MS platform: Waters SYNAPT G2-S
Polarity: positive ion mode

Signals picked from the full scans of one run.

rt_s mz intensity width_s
195 189.944 3.4e2 32
195 168.923 2.7e2 25
195 185.885 2.0e2 28
195 131.969 1.7e2 51
195 231.960 1.7e2 33
195 292.853 1.5e2 40
200 138.989 7.7e2 217
200 347.206 4.9e2 20
200 251.900 4.0e2 68
200 126.960 3.4e2 168
200 127.974 2.1e2 96
200 140.961 2.1e2 48
200 154.966 1.6e2 25
204 183.034 1.1e3 15
204 271.151 6.3e2 15
204 213.888 5.5e2 45
204 291.862 4.1e2 36
204 263.903 3.6e2 200
204 125.973 3.1e2 71
204 133.064 2.9e2 93
204 119.089 2.8e2 76
204 313.882 2.8e2 181
204 297.870 1.9e2 41
207 286.922 9.4e2 89
207 209.940 7.1e2 104
207 179.990 4.7e2 104
207 252.897 2.9e2 60
207 128.986 2.3e2 68
207 218.865 1.9e2 48
212 110.976 6.3e2 16
212 273.891 3.1e2 48
212 199.942 2.7e2 40
212 267.876 2.2e2 20
212 135.945 1.5e2 45
215 138.991 5.8e2 20
215 133.075 4.6e2 21
215 185.928 4.3e2 41
215 288.920 4.2e2 61
215 570.286 4.1e2 21
215 128.972 3.2e2 93
215 216.933 2.6e2 45
215 130.066 2.3e2 60
215 118.065 2.2e2 56
220 219.897 3.0e2 84
220 182.057 2.6e2 21
220 216.941 1.9e2 76
220 201.074 1.8e2 36
223 270.907 7.2e2 76
223 214.918 4.7e2 258
223 219.927 3.3e2 81
223 243.885 2.9e2 76
223 226.159 2.3e2 81
223 185.884 2.1e2 32
223 210.926 2.0e2 36
228 165.922 2.7e2 177
228 780.583 2.4e2 23
228 125.965 2.1e2 32
228 217.892 2.0e2 32
228 270.888 1.9e2 28
232 251.902 5.3e2 48
232 206.948 3.9e2 121
232 169.914 3.4e2 16
232 190.952 2.6e2 88
232 162.938 1.8e2 36
232 297.835 1.4e2 32
235 237.940 3.8e2 76
235 230.889 3.4e2 44
235 168.920 2.8e2 32
235 228.882 1.6e2 20
240 269.916 7.4e2 60
240 105.962 2.1e2 73
240 435.254 1.5e2 32
243 296.905 5.4e2 43
243 402.806 2.4e2 40
243 292.856 2.4e2 48
243 239.955 2.1e2 28
248 242.891 5.1e2 35
248 247.888 4.6e2 23
248 102.955 3.5e2 152
248 220.923 2.8e2 31
248 156.965 2.6e2 56
248 381.076 1.8e2 28
252 291.859 6.0e2 56
252 158.096 1.7e2 31
252 235.168 1.6e2 36
256 307.860 6.0e2 175
256 301.074 6.0e2 169
256 192.930 5.7e2 132
256 207.984 3.3e2 129
256 295.872 2.5e2 53
256 221.074 2.0e2 33
256 258.881 1.9e2 16
256 109.958 1.7e2 31
260 201.887 5.7e2 51
260 116.975 4.3e2 104
260 385.836 2.8e2 105
260 243.901 2.8e2 53
260 220.932 2.3e2 36
260 236.167 2.2e2 33
260 133.076 1.6e2 23
263 172.977 9.4e2 286
263 239.091 2.8e2 35
263 251.907 2.5e2 51
263 309.864 2.3e2 41
263 182.933 2.0e2 20
263 225.912 2.0e2 44
263 105.954 1.9e2 35
263 201.926 1.7e2 60
268 188.938 8.1e2 35
268 308.865 3.2e2 28
268 140.961 2.4e2 48
268 328.876 2.2e2 104
268 429.237 1.9e2 61
268 138.970 1.8e2 28
268 231.958 1.6e2 25
271 114.964 5.1e2 28
271 251.898 5.0e2 64
271 209.948 2.9e2 25
271 112.976 2.8e2 31
271 135.044 2.0e2 92
271 183.932 1.5e2 21
276 213.922 7.8e2 160
276 247.892 5.7e2 137
276 307.855 3.5e2 33
276 193.932 3.4e2 84
276 109.969 3.1e2 36
276 234.861 3.1e2 16
276 165.922 2.8e2 84
276 408.854 2.2e2 48
276 116.962 2.2e2 101
276 267.875 1.7e2 77
280 131.950 9.4e2 149
280 255.120 4.4e2 20
280 168.916 3.7e2 104
280 273.890 3.1e2 92
280 216.931 2.5e2 43
280 212.882 2.5e2 64
280 157.890 2.2e2 76
280 143.963 2.2e2 33
280 182.934 2.2e2 56
280 203.051 1.6e2 48
284 171.149 9.5e2 56
284 251.902 6.0e2 28
284 237.938 5.7e2 53
284 219.928 5.0e2 43
284 156.966 2.2e2 31
284 292.850 1.3e2 25
288 209.939 7.5e2 96
288 270.908 7.3e2 129
288 193.917 7.3e2 137
288 197.910 7.2e2 28
288 242.887 3.3e2 36
288 104.008 2.9e2 28
288 149.954 2.8e2 120
288 149.927 2.8e2 92
288 201.072 2.5e2 33
291 156.890 1.1e3 177
291 279.864 6.9e2 129
291 241.884 4.6e2 105
291 367.826 4.1e2 48
291 152.921 2.9e2 76
291 116.950 2.6e2 61
291 221.163 2.4e2 160
291 140.995 2.2e2 20
291 261.131 2.0e2 81
291 402.803 1.9e2 31
291 238.935 1.7e2 48
291 235.171 1.5e2 36
296 209.943 6.4e2 105
296 220.110 3.7e2 44
296 288.862 3.1e2 76
296 174.937 3.0e2 28
296 121.958 2.6e2 81
299 266.914 6.7e2 44
299 246.894 5.3e2 92
299 177.902 4.7e2 112
299 210.937 3.1e2 40
299 168.925 2.8e2 43
299 215.091 1.6e2 64
299 301.812 1.4e2 25
304 203.063 9.9e2 16
304 287.919 5.7e2 31
304 234.863 3.2e2 73
304 218.868 2.1e2 61
304 153.920 1.9e2 72
304 105.962 1.9e2 28
304 139.966 1.6e2 36
308 222.959 6.5e2 140
308 250.954 6.0e2 84
308 192.929 5.6e2 84
308 210.112 4.3e2 28
308 124.087 2.6e2 72
308 154.967 2.6e2 56
308 221.116 2.3e2 33
308 297.874 1.9e2 44
308 134.943 1.8e2 36
308 257.882 1.7e2 20
308 363.860 1.5e2 23
308 415.271 1.3e2 40
312 223.907 9.1e2 233
312 144.103 4.6e2 44
312 207.100 4.1e2 23
312 100.932 2.9e2 48
312 145.929 2.9e2 76
312 225.889 2.3e2 51
312 248.903 2.1e2 61
312 128.986 1.7e2 49
312 193.120 1.5e2 36
312 284.925 1.4e2 28
316 133.065 8.3e2 23
316 262.858 4.6e2 53
316 255.879 3.6e2 48
316 169.933 3.5e2 96
316 239.957 2.7e2 15
319 165.049 3.5e2 63
319 252.898 3.0e2 35
319 119.957 2.9e2 40
319 225.910 2.5e2 69
319 411.757 2.5e2 104
319 233.075 2.4e2 41
319 213.108 2.4e2 61
319 159.962 2.1e2 25
319 183.930 2.1e2 33
319 243.902 1.8e2 25
319 291.866 1.8e2 23
324 135.992 6.3e2 269
324 196.886 6.1e2 101
324 230.890 4.0e2 31
324 136.931 3.6e2 108
324 331.883 3.2e2 60
324 285.880 3.2e2 125
324 445.804 2.2e2 100
324 197.920 2.2e2 28
324 127.972 2.1e2 81
324 106.992 1.6e2 31
327 191.931 6.8e2 56
327 116.972 5.0e2 48
327 282.222 4.3e2 56
327 143.959 3.2e2 205
327 124.976 2.4e2 132
327 381.081 2.4e2 84
327 119.089 2.2e2 60
327 348.887 2.0e2 25
327 156.962 1.8e2 53
332 307.859 5.5e2 40
332 251.900 5.3e2 77
332 279.866 5.1e2 31
332 197.908 4.5e2 13
332 193.947 3.4e2 32
332 317.853 2.7e2 20
332 292.854 1.6e2 44
332 464.745 1.1e2 28
336 149.906 9.6e2 213
336 196.912 8.2e2 165
336 756.115 6.2e2 20
336 307.083 4.5e2 81
336 258.886 3.4e2 32
336 414.272 3.3e2 40
336 296.904 3.2e2 45
336 219.898 2.8e2 43
336 303.885 2.6e2 40
336 226.951 2.4e2 120
336 212.881 1.7e2 33
340 197.916 5.9e2 41
340 648.011 4.8e2 36
340 179.990 3.6e2 40
340 110.961 3.1e2 177
340 158.002 2.3e2 155
340 648.176 1.9e2 28
344 192.921 3.0e2 36
344 218.109 2.6e2 28
347 755.361 8.5e2 28
347 806.572 7.7e2 20
347 201.865 2.0e2 40
347 199.944 1.7e2 20
352 714.864 1.0e3 20
352 714.696 5.4e2 23
352 375.850 2.3e2 160
356 215.126 9.2e2 45
356 567.296 3.4e2 16
356 189.944 2.7e2 41
360 187.126 4.9e2 48
360 251.126 3.1e2 45
360 257.135 3.0e2 40
360 195.121 2.3e2 28
364 243.883 3.6e2 25
369 748.495 1.1e3 17
369 788.517 9.9e2 12
369 738.498 7.5e2 25
376 832.529 7.3e2 66
380 239.088 7.4e2 78
384 185.115 1.1e3 46
384 111.968 6.8e2 57
389 125.986 1.1e3 110
389 810.578 8.8e2 34
389 703.574 7.8e2 75
393 786.648 1.1e3 41
393 802.535 9.5e2 36
393 422.759 8.2e2 41
393 795.576 7.7e2 34
393 813.517 7.3e2 121
393 257.135 6.9e2 29
401 599.500 8.4e2 46
401 597.485 7.4e2 25
401 412.300 4.4e2 29
405 403.751 1.1e3 62
405 814.525 1.1e3 41
405 762.596 9.8e2 38
405 473.323 6.7e2 17
405 504.342 6.7e2 33
413 289.140 9.4e2 41
413 527.293 7.8e2 21
413 772.568 7.0e2 36
413 506.358 6.5e2 29
418 279.155 5.2e2 29
422 718.528 1.1e3 29
426 282.222 6.9e2 24
426 361.162 5.3e2 41
430 199.180 8.9e2 105
430 140.994 6.4e2 50
430 476.282 5.6e2 33
434 759.425 9.6e2 17
434 261.146 9.2e2 62
434 477.282 8.7e2 34
439 802.530 6.0e2 22
439 112.967 4.7e2 46
442 493.295 1.1e3 17
442 835.595 1.0e3 55
442 453.330 9.6e2 24
442 575.497 9.5e2 38
442 533.188 7.5e2 21
442 483.282 7.3e2 21
447 395.254 1.1e3 17
447 279.110 1.0e3 24
447 191.106 9.0e2 63
447 571.217 8.7e2 24
447 757.559 8.4e2 22
447 367.194 7.2e2 33
447 249.145 6.7e2 34
447 397.304 6.1e2 41
451 457.328 1.1e3 53
451 331.188 5.1e2 53
456 604.535 1.1e3 108
456 820.582 9.6e2 63
456 287.200 9.3e2 29
456 175.148 9.2e2 91
456 129.069 8.5e2 55
456 211.148 8.1e2 26
456 261.130 6.8e2 41
456 253.195 5.6e2 29
456 273.147 5.6e2 29
459 579.263 1.0e3 16
459 415.317 9.6e2 55
459 102.954 7.9e2 116
459 355.185 7.5e2 33
463 537.280 8.8e2 72
463 403.752 8.0e2 51
463 215.888 7.6e2 46
463 144.982 3.8e2 29
468 320.144 1.1e3 63
468 561.279 9.7e2 38
468 319.190 8.3e2 50
468 330.126 8.3e2 46
468 619.278 7.5e2 46
468 395.293 6.9e2 38
468 187.127 5.5e2 75
468 520.263 4.8e2 45
471 320.142 1.1e3 38
471 411.288 1.0e3 29
471 610.330 6.7e2 38
471 112.967 6.0e2 43
471 265.177 5.8e2 25
471 239.088 5.2e2 58
471 576.502 4.0e2 41
476 814.682 8.9e2 46
476 189.164 5.8e2 63
476 314.276 5.6e2 58
476 818.563 5.4e2 46
476 617.263 5.2e2 24
476 163.148 4.5e2 22
480 788.523 1.1e3 24
480 482.297 9.8e2 34
480 384.329 9.6e2 33
480 465.289 9.1e2 22
480 339.156 8.9e2 46
480 771.581 7.9e2 22
480 347.184 6.2e2 21
480 555.266 5.1e2 29
480 800.662 4.8e2 33
480 611.252 4.7e2 29
480 506.358 3.8e2 25
485 522.282 1.1e3 54
485 621.330 8.5e2 62
485 220.112 5.5e2 87
485 459.240 4.3e2 29
488 293.172 1.0e3 24
488 657.250 1.0e3 75
488 762.496 9.4e2 26
488 363.282 8.1e2 62
488 365.320 7.9e2 41
